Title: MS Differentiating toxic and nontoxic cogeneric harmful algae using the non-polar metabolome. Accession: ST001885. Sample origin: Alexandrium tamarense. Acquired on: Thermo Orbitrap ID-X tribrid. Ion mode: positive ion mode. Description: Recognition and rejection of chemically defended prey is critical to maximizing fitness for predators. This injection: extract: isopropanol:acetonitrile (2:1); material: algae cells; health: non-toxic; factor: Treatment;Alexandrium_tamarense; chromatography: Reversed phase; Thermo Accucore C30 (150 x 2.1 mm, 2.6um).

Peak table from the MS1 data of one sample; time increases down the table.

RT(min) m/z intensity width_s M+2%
6.96 946.771 5.5e5 3 -
6.96 837.658 5.3e5 4 -
6.96 994.786 4.7e5 5 -
6.96 552.433 4.1e5 6 -
6.96 1066.843 3.6e5 3 -
6.97 1082.308 2.9e6 3 47
6.97 948.707 2.2e6 3 -
6.97 1030.786 1.7e6 3 -
6.97 982.749 1.4e6 5 -
6.97 1044.802 1.1e6 3 -
6.97 988.739 1.1e6 4 -
6.97 972.707 1.1e6 3 -
6.97 900.699 7.0e5 4 -
6.97 1016.849 4.5e5 3 -
6.97 796.645 3.2e5 4 -
6.98 978.833 2.5e6 3 20
6.98 1081.308 2.4e6 3 -
6.98 990.833 2.1e6 3 28
6.98 1004.849 1.2e6 3 22
6.98 1651.288 6.1e5 2 74
6.98 1095.324 4.8e5 3 97
6.98 1107.324 4.3e5 3 63
6.98 1313.047 3.9e5 3 49
6.98 1052.828 3.5e5 7 -
6.98 1753.334 3.3e5 5 -
6.98 922.761 3.2e5 3 -
6.99 855.590 7.4e5 3 -
6.99 1656.243 6.7e5 2 66
6.99 944.770 6.6e5 4 -
6.99 890.723 5.9e5 4 -
6.99 1758.289 4.2e5 4 -
6.99 747.608 3.1e5 5 -
7.00 822.661 1.4e6 4 20
7.00 865.631 1.3e6 3 -
7.00 958.750 8.6e5 9 28
7.00 1218.948 5.5e5 4 -
7.00 876.708 5.0e5 4 -
7.00 886.749 4.9e5 4 -
7.00 889.689 4.5e5 6 -
7.00 1089.865 3.8e5 5 -
7.00 838.661 3.3e5 6 -
7.01 862.681 1.0e6 3 -
7.01 916.797 5.4e5 5 -
7.01 1085.847 4.5e5 3 -
7.01 917.579 4.1e5 4 -
7.02 1068.820 3.1e6 4 -
7.02 1573.967 2.0e6 3 47
7.02 832.703 1.9e6 7 -
7.02 902.781 1.1e6 4 -
7.02 992.791 1.0e6 3 33
7.02 892.703 7.9e5 3 -
7.02 915.706 5.8e5 4 -
7.02 695.561 5.7e5 3 -
7.02 740.619 5.3e5 7 -
7.02 734.630 3.9e5 4 -
7.03 712.588 2.0e6 3 -
7.03 964.739 2.0e6 5 38
7.03 884.734 1.8e6 4 -
7.03 910.750 1.8e6 5 18
7.03 928.739 1.1e6 3 -
7.03 846.661 9.5e5 5 -
7.03 942.755 8.8e5 4 -
7.03 863.616 5.6e5 4 -
7.03 954.776 4.8e5 5 -
7.03 448.327 3.6e5 26 -
7.03 957.637 3.5e5 6 -
7.03 808.703 3.1e5 3 -
7.03 735.633 3.0e5 2 -
7.04 982.786 1.4e6 4 25
7.04 917.663 1.1e6 4 21
7.04 952.760 4.4e5 8 -
7.04 929.616 4.2e5 7 -
7.04 832.682 3.9e5 3 -
7.04 993.773 3.9e5 3 -
7.04 1755.347 3.2e5 2 -
7.04 1805.365 3.1e5 3 62
7.05 924.708 3.0e6 4 24
7.05 1077.758 5.4e5 4 -
7.05 836.734 4.1e5 6 -
7.05 666.688 3.3e5 4 -
7.05 1032.802 2.6e6 3 25
7.05 1070.817 2.3e6 3 26
7.05 1046.817 2.2e6 3 23
7.05 1014.755 1.9e6 3 35
7.05 898.692 1.8e6 4 18
7.05 697.718 1.7e6 3 10
7.05 885.738 1.0e6 10 -
7.05 996.801 1.0e6 4 -
7.05 918.718 8.9e5 5 13
7.05 1158.818 8.9e5 3 29
7.05 938.781 6.7e5 4 -
7.05 711.734 6.7e5 3 -
7.05 952.796 4.8e5 6 -
7.05 1103.774 4.7e5 4 -
7.05 888.765 3.7e5 4 -
7.05 1043.789 3.5e5 3 -
7.06 1606.153 2.4e6 3 58
7.06 967.679 2.4e6 4 22
7.06 934.750 1.9e6 7 -
7.06 990.754 1.6e6 4 -
7.06 882.698 1.2e6 3 -
7.06 784.645 8.4e5 9 -
7.06 1229.820 5.7e5 4 -
7.06 1004.828 5.2e5 6 -
7.06 1349.048 5.1e5 3 -
7.06 954.812 4.7e5 5 -
7.06 742.635 4.4e5 3 -
7.06 901.548 3.4e5 3 -
7.06 966.812 3.2e5 6 -
7.06 994.330 3.1e5 3 -
7.07 810.697 8.0e5 4 -
7.07 922.776 5.2e5 7 -
7.07 815.675 3.8e5 7 -
7.07 1399.063 3.6e5 3 -
7.07 979.679 3.1e5 2 -
7.08 1082.836 3.1e6 3 21
7.08 841.632 2.8e6 6 21
7.08 864.708 1.4e6 3 -
7.08 810.718 5.5e5 4 -
7.08 824.713 4.8e5 3 -
7.08 1250.881 4.3e5 3 -
7.08 1099.863 3.9e5 3 -
7.09 804.672 2.1e6 3 16
7.09 810.661 1.1e6 9 -
7.09 536.577 6.7e5 4 -
7.09 716.619 4.4e5 2 -
7.09 914.760 3.6e5 3 -
7.09 623.681 3.3e5 4 -
7.10 1155.327 1.9e6 3 83
7.10 1169.342 4.4e5 4 76
7.10 909.637 3.8e5 2 -
7.10 1156.347 3.4e5 3 -
7.11 972.801 2.9e6 4 24
7.11 990.797 1.6e6 4 -
7.11 917.743 1.4e6 7 -
7.11 760.645 5.4e5 6 -
7.11 1017.694 4.8e5 3 38
7.11 1442.091 3.2e5 2 -
7.12 642.603 1.8e6 4 -
7.12 915.718 1.1e6 3 -
7.12 1859.412 6.9e5 3 110
7.12 959.652 6.8e5 4 -
7.12 878.745 6.6e5 4 -
7.12 647.559 6.0e5 3 -
7.12 1864.368 5.8e5 2 -
7.12 1568.249 5.6e5 3 -
7.12 1810.399 4.9e5 3 -
7.12 1097.837 4.1e5 4 -
7.12 887.753 4.1e5 4 -
7.12 1040.770 4.1e5 2 -
7.12 565.603 4.0e5 3 -
7.12 967.741 3.5e5 3 -
7.12 1814.347 3.4e5 6 -
7.12 1096.834 3.3e5 3 -
7.13 950.723 2.5e6 4 23
7.13 994.786 7.0e5 4 -
7.13 1082.817 5.9e5 3 -
7.13 980.771 5.5e5 3 -
7.13 1909.427 3.5e5 2 -
7.13 1758.367 3.4e5 6 -
7.14 993.694 3.0e6 3 31
7.14 1072.833 2.7e6 3 29
7.14 1016.770 1.8e6 3 -
7.14 864.708 1.0e6 4 -
7.14 1341.079 8.8e5 3 52
7.14 1000.739 7.2e5 3 -
7.14 932.734 7.0e5 3 -
7.14 652.708 4.7e5 5 -
7.14 1032.880 4.4e5 5 -
7.14 928.797 4.0e5 6 -
7.14 1011.666 3.8e5 3 -
7.14 1763.324 3.7e5 2 -
7.14 893.742 3.0e5 6 -
7.15 948.786 1.1e6 3 -
7.15 936.766 1.1e6 7 -
7.15 976.739 7.8e5 6 -
7.15 901.709 6.7e5 6 -
7.15 1018.864 6.4e5 3 38
7.15 1781.366 6.3e5 4 94
7.15 1299.032 5.1e5 4 -
7.15 1807.381 4.6e5 5 -
7.15 1837.341 4.5e5 3 -
7.15 1786.321 4.3e5 4 71
7.15 1009.668 3.3e5 5 -
7.15 892.738 3.2e5 5 -
7.16 920.771 3.0e6 4 -
7.16 858.719 1.1e6 8 -
7.16 1832.385 9.2e5 2 23
7.16 834.719 6.4e5 7 -
7.16 996.802 5.2e5 5 -
7.16 1679.318 4.8e5 3 78
7.16 1831.381 3.8e5 3 -
7.16 1858.400 3.8e5 4 -
7.16 868.642 3.2e5 6 -
7.16 916.739 1.9e6 7 -
7.16 1096.852 1.6e6 3 -
7.16 824.677 1.4e6 4 -
7.16 787.664 1.1e6 4 -
7.16 928.760 8.2e5 5 -
7.16 173.448 8.0e5 3 -
